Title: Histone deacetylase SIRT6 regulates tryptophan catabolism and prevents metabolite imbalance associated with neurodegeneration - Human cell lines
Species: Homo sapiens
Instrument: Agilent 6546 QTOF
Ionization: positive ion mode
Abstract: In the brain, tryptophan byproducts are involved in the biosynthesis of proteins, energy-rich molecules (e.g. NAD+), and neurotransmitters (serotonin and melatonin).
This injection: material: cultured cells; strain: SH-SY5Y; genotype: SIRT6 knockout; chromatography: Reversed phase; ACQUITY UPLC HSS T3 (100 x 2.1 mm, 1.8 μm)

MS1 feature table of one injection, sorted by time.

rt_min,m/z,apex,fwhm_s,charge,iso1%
2.39,505.973,4.5e4,59,-,-
2.39,366.116,4.2e4,5,-,-
2.39,447.056,4.2e4,6,-,-
2.39,192.039,4.1e4,10,-,-
2.39,503.017,3.4e4,6,-,-
2.39,505.014,3.3e4,6,-,-
2.39,334.147,3.1e4,10,-,-
2.39,823.102,2.9e4,9,1,28
2.39,219.026,2.8e4,11,-,-
2.39,351.938,2.8e4,8,-,-
2.39,349.941,2.6e4,8,-,-
2.39,270.001,2.5e4,23,-,-
2.39,172.056,2.5e4,9,-,-
2.39,302.011,2.4e4,6,-,-
2.39,249.998,2.3e4,19,-,-
2.39,142.938,2.3e4,15,-,-
2.39,344.133,2.1e4,5,-,-
2.39,345.116,1.9e4,6,-,-
2.41,334.197,1.4e5,6,1,17
2.41,790.103,1.2e5,10,1,33
2.41,812.085,1.1e5,10,1,30
2.41,768.121,9.4e4,8,1,25
2.41,196.058,7.1e4,5,-,-
2.41,211.053,6.3e4,8,-,-
2.41,834.066,6.1e4,10,1,29
2.41,527.955,3.7e4,51,-,-
2.41,212.043,3.7e4,90,-,-
2.41,174.076,3.4e4,5,-,-
2.41,856.048,3.1e4,10,1,37
2.41,90.055,2.0e4,9,-,-
2.41,713.989,1.8e4,13,1,51
2.41,241.058,1.8e4,5,-,-
2.43,203.102,1.2e5,5,-,-
2.43,225.084,8.7e4,6,-,-
2.43,338.056,8.2e4,8,-,-
2.43,398.011,2.1e4,6,-,-
2.43,333.108,1.9e4,5,-,-
2.45,203.052,8.9e4,63,-,-
2.45,346.970,8.2e4,6,-,-
2.45,189.123,7.2e4,8,-,-
